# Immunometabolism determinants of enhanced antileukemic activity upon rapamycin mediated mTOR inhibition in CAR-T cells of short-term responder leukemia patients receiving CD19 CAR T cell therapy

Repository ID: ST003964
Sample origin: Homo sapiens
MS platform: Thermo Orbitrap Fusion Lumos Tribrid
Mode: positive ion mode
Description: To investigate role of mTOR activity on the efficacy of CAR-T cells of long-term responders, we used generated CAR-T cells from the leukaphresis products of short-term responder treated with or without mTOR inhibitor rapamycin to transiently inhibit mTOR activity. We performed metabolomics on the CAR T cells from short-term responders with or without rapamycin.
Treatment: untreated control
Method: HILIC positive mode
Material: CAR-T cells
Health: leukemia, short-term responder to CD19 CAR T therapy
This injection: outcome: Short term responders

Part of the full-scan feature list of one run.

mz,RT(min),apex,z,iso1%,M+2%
81.070,15.22,3.1e5,-,-,-
91.054,15.22,3.0e5,-,-,-
356.071,15.22,2.0e5,-,-,-
107.085,15.22,1.8e5,-,-,-
124.077,15.22,1.7e5,-,-,-
116.071,15.22,1.6e5,-,-,-
120.093,15.22,1.4e5,-,-,-
223.064,15.22,1.3e5,-,-,-
72.081,15.23,1.1e6,-,-,-
113.071,15.23,1.1e6,-,-,-
99.092,15.23,8.2e5,-,-,-
154.098,15.23,3.7e5,-,-,-
109.076,15.25,6.6e5,-,-,-
84.081,15.25,5.6e5,-,-,-
82.053,15.25,4.9e5,-,-,-
140.118,15.25,3.5e5,-,-,-
114.103,15.26,1.2e6,-,-,-
113.107,15.26,9.6e5,-,-,-
87.055,15.26,6.3e5,-,-,-
128.082,15.26,5.5e5,-,-,-
125.090,15.30,1.3e6,1,11,83
136.062,15.30,4.6e5,-,-,-
89.071,15.31,1.6e6,-,-,-
138.102,15.31,1.1e6,1,8,-
102.055,15.31,7.4e5,-,-,-
82.065,15.31,5.0e5,-,-,-
75.055,15.31,4.2e5,-,-,-
84.044,15.31,3.9e5,-,-,-
95.086,15.31,3.0e5,-,-,-
102.091,15.31,3.0e5,-,-,-
107.060,15.31,2.6e5,-,-,-
160.108,15.31,1.9e5,-,-,-
198.135,15.31,1.8e5,-,-,-
125.096,15.31,1.7e5,-,-,-
86.073,15.31,1.6e5,-,-,-
297.083,15.31,1.5e5,-,-,-
220.120,15.31,1.5e5,-,-,-
235.167,15.31,1.5e5,-,-,-
187.119,15.31,1.4e5,-,-,-
119.082,15.32,1.7e6,1,4,7
109.076,15.32,1.5e6,1,9,13
88.076,15.32,1.4e6,-,-,-
122.071,15.32,1.4e6,1,8,-
128.082,15.32,1.3e6,1,5,-
74.060,15.32,1.1e6,-,-,-
142.098,15.32,1.1e6,1,10,-
101.107,15.32,1.1e6,-,-,-
167.129,15.32,1.1e6,1,8,-
115.087,15.32,1.0e6,-,-,-
86.060,15.32,8.8e5,-,-,-
140.118,15.32,8.8e5,-,-,-
163.098,15.32,8.7e5,1,11,-
136.087,15.32,8.6e5,1,12,-
145.097,15.32,8.5e5,-,-,-
169.145,15.32,8.4e5,1,11,-
95.060,15.32,8.1e5,-,-,-
152.118,15.32,7.9e5,1,9,36
124.092,15.32,7.6e5,1,15,19
84.056,15.32,7.6e5,-,-,-
84.081,15.32,7.5e5,-,-,-
144.113,15.32,7.3e5,-,-,-
150.103,15.32,7.2e5,1,10,-
70.065,15.32,7.0e5,-,-,-
154.097,15.32,6.7e5,-,-,-
355.070,15.32,6.6e5,-,-,-
194.140,15.32,6.5e5,-,-,-
139.074,15.32,6.5e5,-,-,-
137.082,15.32,6.4e5,-,-,-
167.093,15.32,6.4e5,-,-,-
372.102,15.32,6.3e5,-,-,-
117.102,15.32,6.2e5,-,-,-
171.124,15.32,5.3e5,-,-,-
154.134,15.32,5.2e5,-,-,-
125.071,15.32,5.1e5,-,-,-
156.113,15.32,5.1e5,-,-,-
115.123,15.32,5.0e5,-,-,-
192.124,15.32,5.0e5,-,-,-
149.082,15.32,5.0e5,-,-,-
96.081,15.32,5.0e5,-,-,-
100.087,15.32,4.8e5,-,-,-
117.066,15.32,4.8e5,-,-,-
143.082,15.32,4.8e5,-,-,-
76.039,15.32,4.6e5,-,-,-
125.107,15.32,4.5e5,-,-,-
156.077,15.32,4.5e5,-,-,-
181.108,15.32,4.5e5,-,-,-
171.160,15.32,4.3e5,-,-,-
86.096,15.32,4.3e5,-,-,-
132.113,15.32,4.1e5,-,-,-
89.107,15.32,4.1e5,-,-,-
142.134,15.32,4.0e5,-,-,-
115.050,15.32,4.0e5,-,-,-
179.129,15.32,4.0e5,-,-,-
80.049,15.32,3.9e5,-,-,-
138.066,15.32,3.9e5,-,-,-
96.056,15.32,3.8e5,-,-,-
196.156,15.32,3.7e5,-,-,-
136.022,15.32,3.6e5,-,-,-
196.119,15.32,3.4e5,-,-,-
94.065,15.32,3.4e5,-,-,-
127.123,15.32,3.3e5,-,-,-
177.113,15.32,3.3e5,-,-,-
100.076,15.32,3.3e5,-,-,-
124.094,15.32,3.1e5,-,-,-
181.145,15.32,3.1e5,-,-,-
106.078,15.32,3.1e5,-,-,-
173.140,15.32,3.0e5,-,-,-
116.118,15.32,2.9e5,-,-,-
168.113,15.32,2.8e5,-,-,-
73.076,15.32,2.8e5,-,-,-
108.056,15.32,2.7e5,-,-,-
208.156,15.32,2.7e5,-,-,-
210.135,15.32,2.7e5,-,-,-
141.113,15.32,2.6e5,-,-,-
124.096,15.32,2.6e5,-,-,-
131.081,15.32,2.6e5,-,-,-
137.107,15.32,2.4e5,-,-,-
158.129,15.32,2.4e5,-,-,-
161.082,15.32,2.4e5,-,-,-
137.095,15.32,2.3e5,-,-,-
170.129,15.32,2.3e5,-,-,-
185.140,15.32,2.3e5,-,-,-
166.097,15.32,2.3e5,-,-,-
165.077,15.32,2.2e5,-,-,-
191.129,15.32,2.2e5,-,-,-
183.161,15.32,2.2e5,-,-,-
164.118,15.32,2.2e5,-,-,-
152.082,15.32,2.1e5,-,-,-
197.140,15.32,2.1e5,-,-,-
208.119,15.32,2.1e5,-,-,-
124.051,15.32,2.0e5,-,-,-
195.160,15.32,2.0e5,-,-,-
129.066,15.32,2.0e5,-,-,-
137.132,15.32,2.0e5,-,-,-
109.101,15.32,2.0e5,-,-,-
170.092,15.32,1.9e5,-,-,-
144.150,15.32,1.9e5,-,-,-
141.066,15.32,1.9e5,-,-,-
166.134,15.32,1.9e5,-,-,-
141.102,15.32,1.8e5,-,-,-
100.051,15.32,1.8e5,-,-,-
157.145,15.32,1.8e5,-,-,-
185.103,15.32,1.8e5,-,-,-
183.088,15.32,1.7e5,-,-,-
210.171,15.32,1.6e5,-,-,-
105.066,15.32,1.6e5,-,-,-
212.151,15.32,1.5e5,-,-,-
120.056,15.32,1.5e5,-,-,-
172.108,15.32,1.5e5,-,-,-
132.077,15.32,1.5e5,-,-,-
198.171,15.32,1.4e5,-,-,-
121.064,15.32,1.4e5,-,-,-
95.049,15.32,1.4e5,-,-,-
135.066,15.32,1.4e5,-,-,-
129.091,15.32,1.4e5,-,-,-
71.060,15.32,1.4e5,-,-,-
168.150,15.32,1.3e5,-,-,-
165.113,15.33,9.4e5,1,7,-
169.108,15.33,6.3e5,1,11,-
155.093,15.33,4.8e5,-,-,-
86.084,15.33,4.5e5,-,-,-
183.124,15.33,3.8e5,-,-,-
178.109,15.33,3.5e5,-,-,-
156.150,15.33,2.8e5,-,-,-
146.129,15.33,2.4e5,-,-,-
193.145,15.33,2.0e5,-,-,-
148.087,15.33,1.8e5,-,-,-
139.123,15.33,1.8e5,-,-,-
184.108,15.33,1.4e5,-,-,-
134.071,15.33,1.4e5,-,-,-
72.081,15.33,1.3e6,1,10,-
157.108,15.33,5.4e5,-,-,-
139.098,15.33,5.3e5,-,-,-
144.077,15.33,4.6e5,-,-,-
158.092,15.33,4.2e5,-,-,-
131.118,15.33,2.8e5,-,-,-
206.140,15.33,2.7e5,-,-,-
204.124,15.33,1.8e5,-,-,-
146.092,15.33,1.5e5,-,-,-
141.091,15.33,1.4e5,-,-,-
220.156,15.33,1.4e5,-,-,-
326.305,15.33,1.3e5,-,-,-
180.124,15.34,3.0e5,-,-,-
190.109,15.34,2.5e5,-,-,-
156.132,15.34,2.1e5,-,-,-
336.326,15.34,1.8e5,-,-,-
182.093,15.34,1.7e5,-,-,-
121.084,15.34,1.7e5,-,-,-
233.151,15.34,1.4e5,-,-,-
194.104,15.34,1.4e5,-,-,-
80.131,15.35,4.6e5,-,-,-
354.337,15.35,2.4e5,-,-,-
98.984,15.35,2.1e5,-,-,-
115.075,15.35,1.4e5,-,-,-
98.975,15.37,1.3e6,-,-,-
93.021,15.37,2.7e5,-,-,-
